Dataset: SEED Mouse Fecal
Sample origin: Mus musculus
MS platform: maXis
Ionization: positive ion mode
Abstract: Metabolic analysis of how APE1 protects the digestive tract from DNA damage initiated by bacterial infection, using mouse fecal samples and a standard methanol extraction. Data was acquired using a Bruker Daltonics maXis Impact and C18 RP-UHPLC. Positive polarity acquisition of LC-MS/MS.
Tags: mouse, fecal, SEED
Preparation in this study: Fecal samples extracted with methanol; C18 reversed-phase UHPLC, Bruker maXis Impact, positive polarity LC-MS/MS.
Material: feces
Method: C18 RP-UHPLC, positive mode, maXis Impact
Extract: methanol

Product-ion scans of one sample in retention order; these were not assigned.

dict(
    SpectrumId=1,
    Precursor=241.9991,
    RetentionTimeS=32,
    peak_list={84.0809: 12, 84.9600: 100, 110.0717: 10, 124.9394: 18, 142.9491: 15, 160.9597: 11, 198.9387: 15, 216.9510: 17, 218.9844: 9, 234.9593: 10}
)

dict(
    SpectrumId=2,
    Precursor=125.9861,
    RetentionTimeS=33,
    peak_list={81.0455: 5, 84.9601: 100, 102.9700: 10, 109.0750: 10}
)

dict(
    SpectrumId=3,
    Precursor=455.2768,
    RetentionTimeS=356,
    peak_list={98.9853: 19, 123.0400: 14, 137.0554: 13, 155.0106: 100, 165.0527: 6, 173.0204: 8, 179.0714: 6, 197.0778: 8, 209.0845: 7, 282.2778: 35}
)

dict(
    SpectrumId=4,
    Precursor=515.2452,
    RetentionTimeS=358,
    peak_list={104.1075: 36, 123.0426: 25, 137.0551: 9, 181.0819: 9, 184.0732: 100, 197.0771: 8, 237.1055: 9, 291.1184: 7, 457.2324: 18, 473.2008: 7}
)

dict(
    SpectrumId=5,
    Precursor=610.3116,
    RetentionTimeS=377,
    peak_list={104.1069: 36, 123.0400: 8, 140.0706: 9, 146.9825: 7, 255.1173: 7, 461.2005: 8, 483.2493: 100, 484.2541: 28, 542.3214: 60, 543.3259: 17}
)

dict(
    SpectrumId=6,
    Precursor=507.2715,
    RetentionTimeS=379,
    peak_list={104.1055: 14, 176.9920: 30, 184.0729: 75, 195.0036: 56, 269.0386: 10, 313.2745: 60, 314.2819: 11, 415.2226: 12, 489.2613: 12, 507.2700: 100}
)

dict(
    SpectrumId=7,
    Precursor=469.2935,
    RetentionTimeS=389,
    peak_list={98.9841: 23, 123.0420: 6, 137.0565: 6, 155.0102: 100, 156.0133: 6, 173.0196: 10, 181.0846: 3, 187.0351: 3, 229.0495: 4, 235.1280: 3}
)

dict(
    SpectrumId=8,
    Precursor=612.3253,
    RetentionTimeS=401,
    peak_list={104.1067: 28, 146.9809: 12, 181.0848: 10, 237.1124: 6, 295.1518: 6, 339.2843: 10, 485.2649: 100, 486.2680: 16, 544.3370: 48, 545.3430: 16}
)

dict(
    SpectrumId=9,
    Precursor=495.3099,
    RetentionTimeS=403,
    peak_list={98.9843: 17, 104.1066: 11, 123.0417: 5, 155.0101: 100, 173.0206: 11, 181.0856: 7, 184.0734: 47, 235.1337: 7, 237.1071: 5, 493.3048: 5}
)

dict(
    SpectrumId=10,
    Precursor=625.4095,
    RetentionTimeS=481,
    peak_list={393.9737: 3, 413.9783: 2, 455.9887: 2, 475.9974: 3, 477.9912: 5, 540.0084: 12, 541.0121: 3, 558.0212: 4, 622.0325: 100, 623.0352: 25}
)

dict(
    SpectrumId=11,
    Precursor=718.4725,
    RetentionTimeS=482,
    peak_list={123.0444: 15, 193.0852: 10, 197.0773: 15, 211.0958: 11, 226.9525: 9, 255.1183: 8, 267.1570: 8, 329.1589: 9, 548.3311: 8, 718.4702: 100}
)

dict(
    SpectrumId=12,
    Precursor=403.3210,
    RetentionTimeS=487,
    peak_list={79.0568: 5, 137.0568: 11, 181.0810: 6, 195.0984: 10, 197.0660: 5, 197.0840: 6, 255.1194: 9, 311.2900: 5, 347.1924: 8, 403.3214: 100}
)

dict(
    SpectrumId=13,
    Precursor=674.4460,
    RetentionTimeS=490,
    peak_list={115.0741: 6, 123.0416: 9, 133.0850: 7, 137.0582: 11, 177.0900: 6, 181.0827: 6, 200.9556: 9, 221.1153: 8, 237.1127: 9, 674.4424: 100}
)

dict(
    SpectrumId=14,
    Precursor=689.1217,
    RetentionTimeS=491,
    peak_list={123.0437: 23, 181.0831: 7, 195.0996: 9, 209.0788: 7, 226.9506: 8, 255.1232: 9, 686.1936: 7, 686.4446: 12, 687.3534: 9, 689.1176: 100}
)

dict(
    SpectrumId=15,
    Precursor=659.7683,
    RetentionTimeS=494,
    peak_list={123.0409: 6, 124.0488: 8, 181.0831: 8, 195.1014: 6, 209.0791: 11, 255.1245: 6, 271.1158: 8, 383.2090: 8, 657.4296: 8, 659.7684: 100}
)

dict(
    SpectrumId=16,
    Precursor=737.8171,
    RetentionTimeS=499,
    peak_list={89.0611: 9, 123.0420: 7, 123.0802: 7, 193.0821: 7, 200.9561: 8, 251.1234: 7, 293.1329: 7, 734.4941: 9, 735.5178: 21, 737.8177: 100}
)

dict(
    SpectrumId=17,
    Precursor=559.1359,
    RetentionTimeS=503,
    peak_list={123.0433: 11, 181.0846: 10, 197.0807: 6, 225.0426: 6, 251.1278: 6, 255.1235: 10, 295.1493: 7, 557.2891: 7, 557.4253: 11, 559.1352: 100}
)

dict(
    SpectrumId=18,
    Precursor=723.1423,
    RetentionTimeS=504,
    peak_list={123.0424: 11, 163.0750: 4, 179.0638: 4, 193.0848: 5, 195.0983: 4, 211.0957: 7, 329.1558: 4, 721.3632: 5, 721.5229: 5, 723.1425: 100}
)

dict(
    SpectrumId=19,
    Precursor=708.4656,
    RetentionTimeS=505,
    peak_list={123.0442: 8, 133.0861: 4, 179.0705: 9, 226.9549: 5, 235.1342: 5, 237.1123: 5, 253.1029: 4, 295.1176: 5, 329.1595: 5, 708.4684: 100}
)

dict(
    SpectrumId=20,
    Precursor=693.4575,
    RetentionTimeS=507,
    peak_list={123.0424: 7, 137.0571: 5, 179.0686: 4, 195.0975: 4, 253.1066: 4, 311.1485: 4, 323.1405: 4, 547.3115: 4, 691.5031: 5, 693.4542: 100}
)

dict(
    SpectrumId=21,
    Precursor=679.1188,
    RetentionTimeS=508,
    peak_list={123.0425: 7, 137.0599: 5, 181.0843: 7, 195.0994: 6, 197.0796: 5, 200.9518: 14, 209.0800: 5, 211.0952: 5, 295.1506: 5, 679.1151: 100}
)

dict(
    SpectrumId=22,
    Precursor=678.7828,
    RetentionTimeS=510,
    peak_list={123.0442: 7, 137.0566: 8, 181.0854: 6, 197.0789: 12, 200.9543: 16, 221.1165: 5, 237.1105: 6, 239.0911: 6, 349.1599: 5, 678.7803: 100}
)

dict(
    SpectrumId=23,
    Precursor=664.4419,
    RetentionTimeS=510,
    peak_list={123.0415: 10, 137.0583: 6, 195.1036: 9, 197.0806: 8, 209.0800: 5, 253.1064: 5, 293.1721: 5, 661.4094: 6, 662.0288: 6, 664.4398: 100}
)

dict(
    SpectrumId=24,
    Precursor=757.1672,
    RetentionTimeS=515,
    peak_list={123.0415: 12, 133.0877: 8, 137.0564: 8, 177.1151: 5, 181.0857: 8, 226.9532: 6, 293.1708: 5, 755.4066: 5, 755.4678: 7, 757.1650: 100}
)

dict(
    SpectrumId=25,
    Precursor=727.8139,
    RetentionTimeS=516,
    peak_list={123.0416: 9, 137.0584: 5, 179.0675: 5, 181.0857: 6, 195.1017: 6, 207.1014: 6, 255.1232: 7, 725.5386: 6, 726.2198: 6, 727.8165: 100}
)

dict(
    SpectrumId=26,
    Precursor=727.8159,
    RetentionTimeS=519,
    peak_list={123.0420: 8, 137.0571: 5, 193.0854: 3, 195.1032: 3, 197.0795: 3, 211.0944: 3, 213.1116: 2, 253.1139: 2, 726.2188: 3, 727.8148: 100}
)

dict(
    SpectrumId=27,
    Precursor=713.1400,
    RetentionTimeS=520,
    peak_list={123.0426: 9, 133.0871: 3, 181.0857: 4, 195.1013: 3, 197.0772: 4, 307.1550: 3, 711.2510: 3, 711.3675: 3, 711.4648: 3, 713.1370: 100}
)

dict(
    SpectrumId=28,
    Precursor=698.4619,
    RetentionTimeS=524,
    peak_list={89.0601: 4, 123.0410: 9, 133.0858: 5, 137.0571: 7, 195.0991: 5, 197.0787: 7, 221.1164: 4, 226.9526: 4, 255.1126: 4, 698.4598: 100}
)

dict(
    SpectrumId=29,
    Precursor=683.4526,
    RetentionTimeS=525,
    peak_list={89.0609: 6, 123.0412: 10, 163.0745: 4, 179.0661: 5, 181.0825: 7, 197.0813: 7, 237.1088: 5, 277.1457: 4, 681.3241: 5, 683.4510: 100}
)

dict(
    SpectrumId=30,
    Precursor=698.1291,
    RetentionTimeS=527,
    peak_list={123.0423: 21, 137.0560: 12, 181.0820: 13, 195.0997: 15, 209.0795: 10, 211.0935: 10, 226.9529: 9, 253.1026: 12, 253.1368: 9, 698.1271: 100}
)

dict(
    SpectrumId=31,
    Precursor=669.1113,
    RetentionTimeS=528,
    peak_list={123.0426: 8, 137.0576: 8, 181.0816: 5, 193.0860: 7, 197.0779: 7, 253.1024: 8, 255.1206: 6, 311.2933: 6, 667.3560: 5, 669.1085: 100}
)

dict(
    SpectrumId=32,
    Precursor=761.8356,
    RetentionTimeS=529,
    peak_list={123.0425: 4, 133.0876: 3, 181.0846: 3, 193.0852: 3, 197.0788: 3, 226.9509: 3, 329.1569: 3, 758.5228: 4, 759.3306: 3, 761.8333: 100}
)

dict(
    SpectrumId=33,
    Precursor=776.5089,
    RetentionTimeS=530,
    peak_list={123.0424: 4, 197.0770: 5, 200.9520: 5, 267.1183: 3, 309.1327: 4, 325.1631: 3, 732.1506: 5, 732.4885: 5, 775.0082: 8, 776.5082: 100}
)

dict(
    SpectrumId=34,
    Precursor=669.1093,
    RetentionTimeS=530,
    peak_list={123.0413: 22, 137.0574: 11, 181.0851: 8, 195.0992: 10, 197.0779: 7, 226.9514: 8, 307.1478: 8, 311.2887: 10, 666.4280: 7, 669.1089: 100}
)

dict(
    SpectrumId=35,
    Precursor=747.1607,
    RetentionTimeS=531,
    peak_list={123.0410: 5, 137.0555: 3, 181.0816: 4, 200.9530: 5, 267.1222: 3, 336.9297: 3, 744.3711: 3, 745.5021: 3, 745.6060: 3, 747.1570: 100}
)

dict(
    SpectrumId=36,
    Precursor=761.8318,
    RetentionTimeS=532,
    peak_list={123.0413: 9, 133.0865: 3, 137.0574: 5, 181.0826: 3, 197.0785: 4, 209.0765: 3, 237.1091: 4, 717.7961: 4, 758.5019: 4, 761.8342: 100}
)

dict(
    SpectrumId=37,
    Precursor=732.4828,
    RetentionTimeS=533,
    peak_list={123.0414: 4, 137.0573: 4, 181.0826: 6, 255.1196: 3, 293.1680: 3, 385.1826: 5, 401.1792: 3, 730.4778: 10, 730.9804: 9, 732.4794: 100}
)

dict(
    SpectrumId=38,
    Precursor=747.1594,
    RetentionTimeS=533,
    peak_list={123.0418: 5, 133.0849: 3, 181.0838: 4, 195.1027: 3, 200.9503: 4, 237.1097: 3, 255.1194: 5, 295.1524: 4, 336.9228: 4, 747.1569: 100}
)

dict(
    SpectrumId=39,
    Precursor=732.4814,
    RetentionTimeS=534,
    peak_list={123.0450: 4, 137.0564: 3, 181.0849: 3, 195.0977: 4, 211.0934: 3, 235.1295: 3, 237.1097: 3, 730.4792: 9, 730.9777: 10, 732.4812: 100}
)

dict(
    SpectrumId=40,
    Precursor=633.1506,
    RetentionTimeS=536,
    peak_list={123.0416: 10, 181.0838: 8, 193.0833: 6, 197.0789: 8, 255.1200: 5, 329.1559: 5, 357.0686: 7, 613.8923: 6, 631.4781: 6, 633.1499: 100}
)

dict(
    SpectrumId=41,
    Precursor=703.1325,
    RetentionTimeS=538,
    peak_list={123.0394: 4, 137.0557: 6, 181.0824: 4, 209.0756: 7, 226.9494: 8, 255.1204: 4, 329.1564: 4, 699.9869: 5, 700.4705: 6, 703.1302: 100}
)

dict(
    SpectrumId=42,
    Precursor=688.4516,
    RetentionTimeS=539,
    peak_list={123.0403: 14, 137.0557: 11, 179.0650: 6, 181.0827: 9, 195.0979: 10, 197.0766: 8, 209.0764: 9, 329.1578: 6, 685.4344: 9, 688.4514: 100}
)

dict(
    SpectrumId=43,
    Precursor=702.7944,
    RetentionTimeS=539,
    peak_list={123.0415: 13, 137.0588: 8, 197.0765: 6, 221.1154: 7, 226.9504: 17, 239.1197: 6, 255.1166: 7, 699.4700: 6, 699.9758: 7, 702.7937: 100}
)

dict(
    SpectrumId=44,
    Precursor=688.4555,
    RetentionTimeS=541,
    peak_list={123.0416: 11, 137.0561: 10, 165.0526: 6, 195.0987: 9, 197.0757: 7, 255.1172: 7, 672.1755: 8, 672.4324: 6, 685.4313: 11, 688.4529: 100}
)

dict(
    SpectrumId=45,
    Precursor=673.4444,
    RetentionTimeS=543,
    peak_list={123.0400: 13, 137.0571: 8, 193.0837: 8, 195.0981: 8, 200.9515: 11, 661.4221: 7, 671.5170: 8, 671.5844: 7, 671.9296: 26, 673.4414: 100}
)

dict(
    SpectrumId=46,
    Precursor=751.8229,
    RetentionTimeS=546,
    peak_list={123.0410: 7, 133.0845: 3, 137.0554: 2, 177.1097: 3, 197.0730: 4, 209.0761: 3, 211.0917: 2, 237.1067: 3, 750.3006: 3, 751.8217: 100}
)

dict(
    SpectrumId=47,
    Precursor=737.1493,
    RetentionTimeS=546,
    peak_list={123.0401: 4, 197.0757: 3, 226.9485: 3, 255.1169: 3, 734.4584: 4, 734.6690: 4, 735.3655: 4, 735.4375: 3, 735.5012: 7, 737.1470: 100}
)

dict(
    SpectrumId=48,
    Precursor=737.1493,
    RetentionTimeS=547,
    peak_list={123.0414: 4, 137.0573: 4, 181.0803: 2, 200.9487: 2, 226.9492: 2, 255.1215: 2, 734.4504: 4, 735.5036: 3, 735.6270: 4, 737.1472: 100}
)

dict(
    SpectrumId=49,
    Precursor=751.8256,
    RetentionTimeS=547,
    peak_list={123.0400: 8, 133.0844: 4, 137.0553: 4, 197.0766: 4, 198.0780: 3, 223.0932: 5, 237.1068: 4, 253.1030: 4, 750.1581: 3, 751.8240: 100}
)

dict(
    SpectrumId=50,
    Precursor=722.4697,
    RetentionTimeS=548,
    peak_list={133.0849: 4, 193.0810: 5, 209.0753: 5, 329.1566: 6, 719.4556: 5, 719.7053: 6, 719.9517: 5, 720.1852: 3, 720.7911: 3, 722.4709: 100}
)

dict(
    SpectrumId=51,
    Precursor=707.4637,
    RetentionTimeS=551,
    peak_list={123.0415: 8, 133.0846: 6, 137.0559: 7, 195.0991: 7, 197.0772: 6, 200.9487: 8, 223.0910: 5, 237.1046: 6, 705.4664: 6, 707.4627: 100}
)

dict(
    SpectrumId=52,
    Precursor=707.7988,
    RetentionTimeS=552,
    peak_list={123.0417: 6, 137.0571: 6, 181.0835: 7, 195.0987: 9, 197.0801: 4, 200.9515: 5, 209.0790: 4, 237.1112: 5, 706.1074: 4, 707.7985: 100}
)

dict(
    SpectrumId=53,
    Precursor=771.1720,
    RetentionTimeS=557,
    peak_list={123.0395: 5, 179.0667: 3, 181.0820: 6, 195.0977: 3, 197.0758: 3, 226.9509: 6, 237.1102: 4, 769.4841: 4, 769.6586: 4, 771.1705: 100}
)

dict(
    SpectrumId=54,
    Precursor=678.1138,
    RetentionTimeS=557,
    peak_list={123.0407: 14, 200.9514: 30, 336.9237: 11, 664.6700: 12, 675.4311: 42, 675.6837: 68, 675.9297: 48, 676.1850: 27, 676.4498: 11, 678.1144: 100}
)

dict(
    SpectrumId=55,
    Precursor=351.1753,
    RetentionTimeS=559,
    peak_list={123.0427: 12, 179.1030: 6, 181.0841: 6, 193.0800: 11, 221.1136: 6, 237.1062: 7, 277.1396: 6, 293.1335: 7, 349.1807: 100, 351.1746: 11}
)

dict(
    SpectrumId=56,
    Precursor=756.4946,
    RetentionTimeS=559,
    peak_list={89.0600: 2, 123.0400: 6, 137.0558: 3, 197.0786: 2, 211.0909: 2, 237.1082: 4, 253.1011: 3, 441.2074: 2, 754.8946: 2, 756.4959: 100}
)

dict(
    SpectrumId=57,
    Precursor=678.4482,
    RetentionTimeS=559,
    peak_list={123.0399: 16, 200.9506: 35, 664.6726: 23, 664.9209: 9, 675.4334: 24, 675.6810: 41, 675.9309: 20, 676.1813: 15, 676.4344: 16, 678.4456: 100}
)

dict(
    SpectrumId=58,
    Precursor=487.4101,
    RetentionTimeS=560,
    peak_list={123.0407: 9, 137.0582: 6, 183.0622: 3, 195.0960: 5, 197.0782: 3, 209.0777: 9, 223.0945: 3, 279.1556: 3, 485.3925: 13, 487.4096: 100}
)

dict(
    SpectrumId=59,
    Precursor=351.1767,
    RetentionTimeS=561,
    peak_list={123.0406: 6, 165.0503: 7, 181.0807: 9, 193.0848: 7, 209.0781: 7, 291.2295: 7, 293.1352: 14, 295.1509: 7, 349.1815: 100, 351.1813: 24}
)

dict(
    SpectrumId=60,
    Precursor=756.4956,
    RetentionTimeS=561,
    peak_list={123.0408: 4, 133.0857: 4, 195.0987: 5, 197.0783: 5, 209.0784: 3, 237.1065: 3, 253.1019: 4, 753.3859: 3, 754.9784: 3, 756.4957: 100}
)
